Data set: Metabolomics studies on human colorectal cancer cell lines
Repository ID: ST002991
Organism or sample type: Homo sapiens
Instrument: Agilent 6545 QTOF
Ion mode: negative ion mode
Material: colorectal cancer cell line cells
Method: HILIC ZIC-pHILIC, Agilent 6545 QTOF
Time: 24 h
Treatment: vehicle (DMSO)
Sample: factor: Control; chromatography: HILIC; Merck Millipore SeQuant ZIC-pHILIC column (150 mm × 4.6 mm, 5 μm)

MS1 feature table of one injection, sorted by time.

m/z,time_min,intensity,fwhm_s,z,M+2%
603.987,10.93,2.7e3,10,-,-
240.142,10.93,2.1e3,9,-,-
188.039,10.94,5.5e3,7,-,-
338.058,10.95,6.2e3,7,-,-
288.985,10.95,3.0e3,18,-,-
270.995,10.95,2.3e3,22,-,-
352.135,10.96,6.3e3,26,-,-
270.976,10.96,4.3e3,26,-,-
339.038,10.96,2.9e3,29,-,-
147.060,10.98,7.4e3,24,-,-
199.037,10.98,5.9e3,26,-,-
199.055,10.98,3.4e3,27,-,-
115.021,10.99,3.5e3,24,-,-
103.055,10.99,3.4e3,23,-,-
135.031,11.00,8.3e3,21,-,-
135.046,11.00,4.5e3,18,-,-
391.122,11.00,2.7e3,15,-,-
293.197,11.00,2.4e3,34,-,-
394.998,11.01,4.8e3,110,-,-
694.959,11.01,3.0e3,41,-,-
310.028,11.01,2.6e3,30,-,-
188.051,11.03,3.5e3,16,-,-
445.982,11.03,2.9e3,22,-,-
270.035,11.03,2.3e3,24,-,-
204.064,11.04,6.5e3,29,-,-
239.158,11.04,4.7e3,154,-,-
261.098,11.04,3.2e3,22,-,-
338.058,11.07,5.8e3,16,-,-
186.046,11.07,5.7e3,13,-,-
192.998,11.08,2.2e3,32,-,-
166.074,11.09,4.8e3,41,-,-
494.994,11.09,3.1e3,9,-,-
186.062,11.09,3.0e3,12,-,-
146.061,11.10,4.0e3,22,-,-
120.053,11.13,5.7e3,70,-,-
418.099,11.13,3.4e3,7,-,-
247.456,11.13,2.8e3,5,-,-
146.045,11.14,8.3e3,22,-,-
189.076,11.14,3.0e3,24,-,-
435.106,11.18,5.4e3,15,-,-
204.082,11.18,2.4e3,11,-,-
223.039,11.18,2.4e3,20,-,-
138.000,11.18,2.2e3,19,-,-
352.097,11.19,6.1e3,26,-,-
188.040,11.19,5.2e3,8,-,-
186.062,11.20,3.5e3,7,-,-
79.958,11.25,2.6e3,17,-,-
494.995,11.26,2.5e3,7,-,-
416.112,11.28,2.8e3,7,-,-
562.900,11.29,3.5e3,15,-,-
331.001,11.29,2.9e3,30,-,-
435.106,11.30,4.8e3,7,-,-
174.077,11.34,3.2e3,20,-,-
444.996,11.36,3.0e3,7,-,-
311.189,11.37,2.8e3,41,-,-
418.099,11.43,3.2e3,9,-,-
146.980,11.44,4.7e3,34,-,-
235.972,11.44,2.8e3,17,-,-
191.017,11.46,2.1e3,54,-,-
146.966,11.47,9.5e3,34,-,-
560.900,11.47,8.0e3,28,-,-
247.450,11.49,2.8e3,8,-,-
250.976,11.49,2.4e3,38,-,-
985.001,11.52,5.2e3,700,-,-
435.106,11.52,4.2e3,24,-,-
154.037,11.53,4.2e3,189,-,-
187.059,11.53,3.6e3,6,-,-
281.002,11.54,4.1e3,79,-,-
152.002,11.58,3.1e3,22,-,-
280.903,11.61,2.2e3,68,-,-
189.038,11.61,2.2e3,36,-,-
215.065,11.65,3.1e3,18,-,-
281.003,11.66,4.0e3,17,-,-
217.101,11.69,5.5e3,24,-,-
373.087,11.69,2.4e3,14,-,-
283.163,11.70,5.4e3,23,-,-
217.083,11.71,1.1e4,22,-,-
120.053,11.71,5.8e3,14,-,-
283.183,11.72,2.8e3,27,-,-
694.958,11.74,2.9e3,66,-,-
223.170,11.75,4.5e3,28,-,-
438.965,11.76,2.1e3,216,-,-
215.064,11.78,2.6e3,14,-,-
161.046,11.79,4.1e3,26,-,-
494.995,11.80,2.6e3,5,-,-
281.132,11.81,5.2e3,25,-,-
603.987,11.81,2.5e3,13,-,-
544.992,11.81,2.5e3,8,-,-
213.013,11.82,9.6e3,23,-,-
213.030,11.82,5.1e3,23,-,-
255.981,11.83,2.4e3,27,-,-
388.968,11.83,2.1e3,235,-,-
416.112,11.85,2.8e3,28,-,-
281.111,11.87,9.9e3,24,-,-
130.053,11.87,3.6e3,25,-,-
418.099,11.87,3.4e3,27,-,-
150.033,11.89,5.5e3,26,-,-
132.093,11.89,2.2e3,27,-,-
279.079,11.90,9.3e3,19,-,-
267.160,11.92,3.5e3,31,-,-
